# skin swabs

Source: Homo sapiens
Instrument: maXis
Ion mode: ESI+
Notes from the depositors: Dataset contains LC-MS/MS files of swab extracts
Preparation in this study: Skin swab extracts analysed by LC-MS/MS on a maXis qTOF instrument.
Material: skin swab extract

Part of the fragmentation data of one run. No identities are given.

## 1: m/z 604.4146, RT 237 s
{"mz_values": [89.024, 103.038, 103.077, 161.119, 177.082, 177.112, 177.135, 191.125, 203.130, 219.163, 263.169, 313.134, 327.062, 383.267, 384.233, 401.212, 512.318, 524.248, 564.990, 587.401, 602.351, 602.429],
 "intensity_values": [44, 39, 30, 36, 37, 30, 67, 32, 60, 49, 31, 54, 29, 30, 31, 32, 35, 29, 29, 100, 39, 46]}

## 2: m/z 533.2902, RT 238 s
{"mz_values": [87.043, 90.067, 147.099, 177.108, 193.050, 221.221, 227.155, 244.164, 277.096, 281.121, 294.225, 305.189, 306.141, 326.134, 340.215, 369.151, 384.753, 393.345, 513.350, 529.803, 530.357, 531.731],
 "intensity_values": [36, 19, 36, 24, 100, 20, 24, 27, 18, 24, 27, 19, 25, 26, 21, 18, 19, 19, 29, 24, 33, 20]}

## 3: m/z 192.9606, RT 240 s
{"mz_values": [112.999, 146.962, 171.047, 173.956, 174.955, 176.944, 192.964],
 "intensity_values": [7, 5, 9, 6, 21, 8, 100]}

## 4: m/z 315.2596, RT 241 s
{"mz_values": [111.076, 155.102, 171.118, 193.115, 212.204, 213.201, 213.843, 232.893, 250.900, 261.184, 270.191, 281.190, 315.258],
 "intensity_values": [32, 22, 28, 34, 100, 22, 6, 27, 19, 20, 17, 17, 34]}

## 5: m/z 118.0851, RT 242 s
{"mz_values": [76.929, 118.088],
 "intensity_values": [14, 100]}

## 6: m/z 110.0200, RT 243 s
{"mz_values": [87.006, 98.013, 110.019],
 "intensity_values": [100, 49, 73]}

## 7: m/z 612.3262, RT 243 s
{"mz_values": [103.040, 119.072, 177.111, 193.050, 209.157, 213.102, 237.076, 243.152, 278.193, 279.078, 325.949, 371.149, 396.194, 497.191, 499.089, 506.273, 542.043, 542.112, 592.364, 594.425, 601.823, 610.405],
 "intensity_values": [11, 14, 16, 100, 13, 10, 54, 25, 16, 9, 13, 11, 9, 9, 10, 13, 9, 12, 9, 9, 22, 11]}

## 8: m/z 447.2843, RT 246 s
{"mz_values": [111.079, 131.066, 133.085, 161.113, 180.129, 182.053, 185.116, 191.130, 250.993, 280.052, 293.202, 305.142, 317.228, 352.967, 367.830, 371.946, 386.102, 395.168, 409.160, 423.174, 437.279, 447.289],
 "intensity_values": [9, 10, 18, 16, 9, 12, 12, 15, 8, 8, 7, 9, 8, 9, 13, 11, 11, 10, 8, 7, 16, 100]}

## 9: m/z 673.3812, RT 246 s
{"mz_values": [133.089, 177.113, 193.050, 194.049, 201.116, 217.104, 237.078, 238.079, 240.095, 263.081, 268.184, 289.099, 404.230, 431.178, 576.457, 580.975, 664.871, 666.386, 667.354, 668.359, 670.708, 673.382],
 "intensity_values": [47, 33, 100, 31, 30, 33, 89, 30, 25, 43, 24, 25, 28, 27, 38, 29, 38, 25, 25, 25, 36, 25]}

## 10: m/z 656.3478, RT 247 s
{"mz_values": [88.046, 89.060, 117.057, 133.085, 149.025, 175.095, 193.050, 194.095, 220.151, 233.067, 237.074, 337.932, 353.212, 366.149, 372.170, 476.715, 481.760, 548.773, 622.602, 647.851, 654.365, 656.341],
 "intensity_values": [18, 16, 15, 22, 23, 15, 100, 21, 18, 18, 30, 14, 17, 20, 17, 17, 14, 19, 21, 24, 27, 37]}

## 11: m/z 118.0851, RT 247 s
{"mz_values": [91.053, 118.087],
 "intensity_values": [15, 100]}

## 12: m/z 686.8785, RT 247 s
{"mz_values": [133.087, 177.118, 181.046, 183.097, 193.051, 194.055, 198.124, 237.073, 251.051, 275.126, 281.115, 283.111, 290.132, 295.148, 392.103, 397.124, 405.225, 455.196, 570.303, 582.327, 645.345, 684.418],
 "intensity_values": [100, 38, 55, 35, 64, 35, 34, 60, 33, 42, 34, 32, 33, 37, 46, 38, 53, 39, 31, 32, 39, 79]}

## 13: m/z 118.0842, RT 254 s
{"mz_values": [94.558, 118.088],
 "intensity_values": [3, 100]}

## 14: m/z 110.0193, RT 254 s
{"mz_values": [89.968],
 "intensity_values": [100]}

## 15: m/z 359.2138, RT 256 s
{"mz_values": [141.131, 193.125, 203.179, 232.154, 232.175, 259.175, 273.230, 277.173, 278.186, 295.193, 299.166, 301.215, 319.225, 323.189, 323.876, 339.176, 341.215, 342.097, 342.203, 343.225, 357.202, 359.219],
 "intensity_values": [5, 4, 3, 5, 4, 3, 7, 5, 6, 3, 5, 6, 16, 10, 5, 5, 12, 4, 4, 3, 4, 100]}

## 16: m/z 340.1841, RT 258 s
{"mz_values": [95.084, 215.178, 217.150, 221.060, 229.125, 232.181, 246.224, 274.203, 278.184, 299.164, 299.258, 300.167, 303.194, 318.182, 323.208, 340.187],
 "intensity_values": [9, 10, 13, 6, 8, 7, 11, 10, 13, 100, 5, 34, 5, 7, 15, 13]}

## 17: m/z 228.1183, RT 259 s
{"mz_values": [111.114, 141.081, 181.061, 187.118, 209.156],
 "intensity_values": [41, 50, 19, 100, 32]}

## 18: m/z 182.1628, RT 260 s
{"mz_values": [95.088, 97.975, 109.100, 137.131, 139.041, 141.960, 155.976, 159.969, 165.136, 182.163],
 "intensity_values": [28, 32, 24, 15, 28, 100, 40, 49, 46, 12]}

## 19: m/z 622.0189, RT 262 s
{"mz_values": [89.059, 91.053, 133.086, 193.047, 196.092, 234.936, 239.150, 269.950, 275.942, 285.949, 290.928, 291.935, 366.211, 368.160, 385.101, 393.968, 397.276, 411.982, 539.997, 558.014, 585.324, 587.119],
 "intensity_values": [46, 34, 100, 39, 42, 34, 38, 31, 33, 39, 56, 38, 42, 32, 41, 65, 33, 35, 67, 44, 34, 34]}

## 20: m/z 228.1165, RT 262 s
{"mz_values": [95.089, 105.068, 107.873, 176.149, 182.073, 183.117, 186.951, 193.157, 228.120],
 "intensity_values": [17, 5, 3, 10, 9, 15, 13, 15, 100]}

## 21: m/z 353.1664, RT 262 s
{"mz_values": [109.109, 121.109, 123.081, 127.115, 163.110, 169.103, 187.112, 237.157, 241.195, 243.205, 252.157, 254.212, 259.201, 261.179, 287.203, 288.202, 289.180, 305.165, 311.200, 333.200, 335.190, 346.302],
 "intensity_values": [43, 51, 48, 29, 49, 33, 38, 29, 35, 27, 36, 48, 37, 28, 46, 30, 100, 29, 29, 29, 28, 35]}

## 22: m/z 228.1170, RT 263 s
{"mz_values": [95.088, 111.046, 161.093, 186.956, 193.157, 201.824, 228.121],
 "intensity_values": [12, 11, 7, 5, 8, 3, 100]}

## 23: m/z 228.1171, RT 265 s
{"mz_values": [109.080, 137.094, 141.971, 145.932, 175.146, 187.120, 188.106, 193.159, 211.168, 228.120],
 "intensity_values": [9, 6, 8, 2, 8, 11, 8, 7, 20, 100]}

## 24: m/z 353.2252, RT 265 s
{"mz_values": [165.092, 177.094, 197.118, 198.114, 205.127, 228.129, 237.151, 239.937, 243.205, 269.187, 277.170, 281.089, 297.196, 307.195, 313.892, 315.145, 315.199, 331.302, 335.191, 336.181, 351.205, 351.248],
 "intensity_values": [68, 69, 68, 63, 54, 65, 67, 71, 91, 100, 50, 53, 96, 70, 77, 68, 50, 90, 59, 51, 100, 57]}

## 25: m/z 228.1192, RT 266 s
{"mz_values": [137.134, 158.105, 175.146, 175.173, 176.154, 185.198, 186.956, 193.141, 194.160, 209.168, 210.184, 228.119],
 "intensity_values": [13, 11, 9, 12, 8, 10, 19, 4, 6, 6, 10, 100]}

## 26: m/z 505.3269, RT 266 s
{"mz_values": [88.048, 133.087, 149.024, 159.102, 163.109, 177.110, 188.101, 189.043, 193.048, 195.055, 222.145, 243.145, 279.185, 324.120, 363.106, 387.108, 430.853, 441.249, 465.247, 482.269, 487.359, 505.334],
 "intensity_values": [5, 7, 6, 6, 5, 12, 6, 5, 12, 5, 7, 5, 5, 7, 5, 4, 5, 7, 6, 6, 5, 100]}

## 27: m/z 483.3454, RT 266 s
{"mz_values": [99.045, 109.102, 110.038, 117.093, 124.096, 133.086, 175.131, 184.168, 205.126, 228.070, 228.115, 233.178, 237.118, 261.134, 339.181, 377.228, 397.246, 445.131, 455.234, 464.281, 464.342, 483.350],
 "intensity_values": [36, 36, 39, 100, 42, 88, 90, 62, 42, 52, 50, 49, 38, 36, 40, 35, 52, 32, 33, 33, 52, 53]}

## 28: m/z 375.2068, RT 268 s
{"mz_values": [80.951, 83.061, 109.065, 113.033, 133.081, 137.085, 152.102, 183.114, 190.970, 205.150, 217.082, 225.123, 255.222, 289.185, 293.707, 337.145, 338.011, 372.179, 373.148, 373.200, 373.277],
 "intensity_values": [20, 49, 27, 34, 22, 28, 29, 33, 34, 26, 23, 24, 23, 32, 7, 26, 22, 6, 21, 100, 29]}

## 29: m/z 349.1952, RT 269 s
{"mz_values": [159.120, 162.972, 183.096, 188.128, 195.078, 206.154, 215.150, 217.184, 249.120, 257.187, 265.159, 268.176, 285.186, 285.277, 287.199, 289.211, 295.165, 303.199, 305.209, 314.244, 315.194, 332.187],
 "intensity_values": [24, 33, 40, 34, 25, 21, 31, 24, 23, 23, 24, 27, 100, 30, 23, 26, 30, 48, 14, 26, 24, 39]}

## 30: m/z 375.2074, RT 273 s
{"mz_values": [131.107, 133.102, 176.110, 177.139, 213.129, 216.130, 217.084, 217.205, 252.217, 268.236, 270.256, 312.251, 313.200, 329.159, 331.221, 338.205, 358.192, 371.363, 372.359, 373.204, 373.303],
 "intensity_values": [57, 32, 37, 31, 53, 46, 36, 46, 46, 24, 26, 79, 48, 24, 34, 53, 45, 8, 31, 100, 31]}

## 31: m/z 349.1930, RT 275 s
{"mz_values": [107.046, 147.078, 186.114, 192.073, 215.146, 228.121, 238.095, 243.166, 269.189, 273.138, 277.211, 285.177, 301.138, 303.200, 305.170, 313.185, 325.168, 326.168, 329.123, 347.182],
 "intensity_values": [31, 73, 75, 11, 64, 47, 50, 47, 45, 47, 37, 86, 52, 64, 58, 44, 63, 35, 81, 100]}

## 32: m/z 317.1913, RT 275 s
{"mz_values": [133.101, 137.056, 139.077, 147.078, 163.110, 171.138, 173.133, 199.150, 211.149, 213.161, 215.149, 229.193, 243.206, 253.189, 255.213, 256.176, 271.208, 272.208, 273.250, 299.158, 299.204, 315.194],
 "intensity_values": [10, 9, 9, 10, 9, 9, 9, 13, 11, 11, 9, 9, 13, 10, 9, 9, 100, 25, 7, 8, 8, 14]}

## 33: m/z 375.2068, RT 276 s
{"mz_values": [100.077, 109.102, 131.088, 161.131, 161.939, 173.082, 185.875, 193.049, 204.134, 242.230, 256.113, 263.163, 268.225, 277.218, 279.123, 279.232, 285.209, 340.123, 341.237, 342.205, 359.144, 373.197],
 "intensity_values": [26, 20, 23, 8, 4, 15, 4, 15, 26, 23, 10, 15, 17, 12, 11, 16, 14, 4, 8, 15, 10, 100]}

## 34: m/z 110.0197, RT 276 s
{"mz_values": [77.999, 87.004, 88.509, 98.513, 110.020],
 "intensity_values": [23, 22, 42, 100, 75]}

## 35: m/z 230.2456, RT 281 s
{"mz_values": [105.053, 155.145, 186.105, 189.910, 212.165, 230.245],
 "intensity_values": [12, 20, 14, 3, 11, 100]}

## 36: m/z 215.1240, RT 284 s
{"mz_values": [105.058, 169.156, 199.164],
 "intensity_values": [100, 5, 29]}

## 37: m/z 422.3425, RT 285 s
{"mz_values": [105.071, 172.059, 173.105, 186.104, 199.154, 207.142, 226.253, 227.132, 227.157, 270.242, 286.277, 289.208, 309.149, 317.288, 330.303, 345.322, 365.129, 379.674, 391.223, 420.328, 420.367, 422.347],
 "intensity_values": [5, 7, 8, 8, 6, 5, 5, 6, 8, 11, 27, 6, 6, 6, 8, 5, 5, 7, 5, 23, 18, 100]}

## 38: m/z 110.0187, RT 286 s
{"mz_values": [77.788, 84.770, 89.506, 90.947, 98.514, 99.015, 99.508, 102.542, 110.020],
 "intensity_values": [4, 5, 27, 14, 100, 22, 11, 19, 56]}

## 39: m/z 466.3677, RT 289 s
{"mz_values": [151.113, 177.117, 206.058, 250.143, 286.269, 294.128, 309.254, 311.065, 360.308, 363.111, 374.331, 375.340, 391.121, 405.306, 418.225, 434.187, 448.332, 450.375, 463.805, 464.304, 464.390, 464.532],
 "intensity_values": [22, 35, 23, 22, 27, 17, 23, 19, 18, 17, 32, 18, 25, 35, 19, 20, 17, 18, 19, 19, 100, 21]}

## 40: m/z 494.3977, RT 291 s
{"mz_values": [89.058, 116.076, 192.094, 195.114, 206.058, 256.262, 300.287, 316.117, 347.179, 356.228, 358.208, 406.972, 413.330, 432.369, 438.183, 455.006, 457.200, 476.352, 476.384, 488.318, 492.349, 494.402],
 "intensity_values": [6, 7, 10, 7, 8, 8, 10, 7, 8, 7, 7, 13, 6, 16, 7, 6, 7, 6, 12, 7, 8, 100]}

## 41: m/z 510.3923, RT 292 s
{"mz_values": [89.059, 103.079, 133.087, 166.095, 181.083, 206.060, 217.138, 233.071, 242.236, 256.261, 266.163, 283.081, 307.195, 309.693, 373.177, 409.180, 421.049, 463.391, 488.215, 507.827, 508.377, 510.396],
 "intensity_values": [16, 9, 8, 9, 6, 6, 6, 6, 8, 7, 6, 9, 8, 6, 10, 8, 8, 8, 6, 9, 17, 100]}

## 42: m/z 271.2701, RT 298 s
{"mz_values": [104.069, 169.062, 171.130, 188.928, 212.034, 212.053, 230.253],
 "intensity_values": [82, 83, 67, 19, 12, 22, 100]}

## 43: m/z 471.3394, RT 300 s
{"mz_values": [103.040, 109.098, 119.088, 121.097, 125.094, 175.148, 187.148, 190.165, 201.163, 203.182, 205.159, 215.184, 221.151, 235.169, 247.173, 261.187, 273.157, 395.113, 407.331, 453.353, 454.336, 471.344],
 "intensity_values": [27, 38, 40, 36, 42, 26, 66, 27, 74, 29, 31, 44, 58, 25, 62, 38, 28, 26, 100, 35, 52, 67]}

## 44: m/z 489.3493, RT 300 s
{"mz_values": [125.123, 177.163, 189.167, 200.150, 203.183, 219.174, 249.031, 253.148, 286.088, 307.246, 333.246, 371.207, 385.089, 407.327, 408.339, 427.353, 430.353, 435.315, 453.337, 454.330, 486.828, 487.326],
 "intensity_values": [23, 23, 27, 24, 23, 59, 26, 25, 20, 21, 21, 37, 20, 38, 22, 21, 25, 52, 100, 31, 25, 57]}

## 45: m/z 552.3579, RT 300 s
{"mz_values": [103.040, 133.087, 149.025, 193.052, 206.057, 361.317, 385.088, 511.342, 512.344, 513.341, 552.366],
 "intensity_values": [4, 5, 11, 24, 4, 4, 8, 100, 25, 5, 20]}

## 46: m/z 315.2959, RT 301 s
{"mz_values": [165.128, 183.119, 187.106, 197.135, 199.150, 205.155, 211.150, 253.190, 254.247, 255.253, 271.206, 315.300],
 "intensity_values": [6, 8, 4, 5, 4, 4, 6, 5, 100, 21, 19, 68]}

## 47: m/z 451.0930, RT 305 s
{"mz_values": [99.045, 117.101, 143.105, 177.106, 208.097, 212.203, 223.154, 227.037, 257.948, 327.199, 337.278, 352.194, 387.750, 388.162, 398.036, 398.952, 407.246, 422.027, 431.127, 436.307, 441.116, 449.344],
 "intensity_values": [70, 40, 57, 57, 66, 100, 35, 62, 48, 58, 35, 42, 39, 38, 44, 42, 57, 63, 59, 52, 37, 92]}

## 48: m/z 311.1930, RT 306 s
{"mz_values": [97.102, 98.984, 124.045, 143.011, 143.073, 179.107, 180.106, 188.830, 189.110, 195.137, 213.016, 236.012, 239.102, 252.230, 266.218, 273.180, 277.153, 278.137, 293.138, 293.217, 296.183, 305.177],
 "intensity_values": [29, 82, 41, 100, 19, 19, 24, 22, 17, 22, 16, 24, 19, 24, 7, 16, 34, 8, 16, 12, 40, 22]}

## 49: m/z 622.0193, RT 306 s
{"mz_values": [103.042, 131.069, 133.085, 151.068, 155.108, 191.072, 206.057, 248.914, 252.189, 269.934, 270.922, 281.202, 284.167, 289.951, 320.189, 322.237, 420.234, 475.995, 540.005, 559.295, 620.432, 622.027],
 "intensity_values": [4, 4, 6, 4, 5, 4, 4, 3, 3, 3, 4, 3, 4, 3, 4, 4, 3, 5, 13, 3, 5, 100]}

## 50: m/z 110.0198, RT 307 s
{"mz_values": [89.508, 97.933, 98.512],
 "intensity_values": [65, 27, 100]}

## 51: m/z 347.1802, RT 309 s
{"mz_values": [79.052, 129.055, 163.152, 181.158, 182.083, 205.084, 205.125, 219.103, 231.102, 260.131, 286.158, 299.131, 307.060, 309.216, 327.219, 328.219, 329.067, 330.233, 332.970, 335.698, 345.219, 347.185],
 "intensity_values": [8, 9, 9, 8, 9, 12, 12, 15, 18, 14, 9, 10, 10, 10, 12, 8, 15, 14, 11, 14, 10, 100]}

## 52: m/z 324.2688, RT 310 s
{"mz_values": [98.002, 133.093, 137.127, 139.114, 155.991, 156.996, 163.148, 182.102, 191.104, 195.124, 201.188, 245.225, 249.183, 265.180, 271.219, 279.262, 307.249, 307.317, 308.253],
 "intensity_values": [8, 11, 11, 5, 9, 14, 6, 8, 8, 31, 7, 10, 9, 6, 9, 7, 100, 7, 11]}

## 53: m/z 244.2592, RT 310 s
{"mz_values": [97.994, 127.113, 164.116, 187.033, 224.114, 227.092],
 "intensity_values": [85, 83, 83, 51, 83, 100]}

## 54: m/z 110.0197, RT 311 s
{"mz_values": [87.004, 89.024, 98.014, 99.013, 110.024],
 "intensity_values": [50, 15, 51, 27, 100]}

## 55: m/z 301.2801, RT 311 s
{"mz_values": [83.089, 133.102, 145.103, 173.134, 176.076, 179.108, 180.114, 199.128, 206.820, 219.135, 240.202, 240.234, 241.239, 242.244, 253.198, 254.204, 255.212, 259.256, 273.189, 285.187, 285.225, 301.284],
 "intensity_values": [15, 14, 9, 17, 17, 11, 13, 12, 8, 13, 12, 100, 18, 10, 8, 13, 12, 7, 7, 6, 12, 84]}

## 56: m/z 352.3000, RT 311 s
{"mz_values": [89.056, 111.119, 133.087, 167.109, 177.127, 183.178, 187.113, 201.176, 203.191, 269.095, 271.198, 273.224, 280.770, 287.169, 289.233, 291.224, 309.255, 317.214, 319.237, 334.211, 335.230, 337.233],
 "intensity_values": [66, 44, 93, 58, 47, 62, 39, 66, 48, 40, 91, 100, 47, 39, 42, 49, 45, 61, 95, 54, 64, 52]}

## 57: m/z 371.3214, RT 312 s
{"mz_values": [268.263, 269.268, 371.326],
 "intensity_values": [100, 16, 23]}

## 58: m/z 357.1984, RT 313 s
{"mz_values": [155.116, 200.150, 202.164, 221.097, 263.012, 273.106, 274.226, 283.150, 295.228, 317.200, 333.244, 333.841, 338.243, 339.192, 343.184, 355.189, 355.291, 357.203],
 "intensity_values": [27, 4, 28, 20, 11, 11, 33, 7, 30, 13, 6, 18, 22, 45, 48, 31, 20, 100]}

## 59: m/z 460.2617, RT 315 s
{"mz_values": [89.053, 99.046, 119.089, 129.060, 135.079, 150.132, 151.111, 171.101, 177.118, 230.248, 245.087, 281.139, 283.184, 317.208, 376.179, 401.090, 415.209, 416.209, 441.345, 443.275, 458.323, 460.262],
 "intensity_values": [9, 10, 100, 18, 28, 9, 12, 19, 11, 14, 10, 31, 8, 9, 11, 9, 97, 36, 9, 11, 14, 38]}

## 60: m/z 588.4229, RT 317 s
{"mz_values": [89.058, 133.085, 134.091, 147.097, 151.092, 177.114, 184.041, 187.115, 206.058, 210.116, 221.140, 253.200, 264.161, 268.266, 283.173, 321.108, 325.168, 359.220, 468.941, 479.193, 494.399, 511.956],
 "intensity_values": [38, 100, 23, 18, 27, 36, 22, 23, 27, 25, 22, 19, 25, 40, 22, 22, 24, 22, 19, 24, 31, 19]}

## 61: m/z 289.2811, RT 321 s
{"mz_values": [137.057, 141.088, 193.125, 200.149, 204.149, 211.204, 226.217, 227.207, 228.228, 229.781, 241.132, 244.233, 246.742, 255.202, 273.190, 287.194],
 "intensity_values": [23, 10, 16, 18, 26, 13, 20, 15, 17, 10, 20, 100, 16, 16, 23, 19]}

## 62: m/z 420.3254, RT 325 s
{"mz_values": [226.217, 227.219, 238.170, 343.197, 420.328],
 "intensity_values": [100, 8, 6, 5, 61]}

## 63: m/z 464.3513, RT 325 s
{"mz_values": [157.124, 226.216, 227.218, 420.332],
 "intensity_values": [5, 100, 7, 7]}
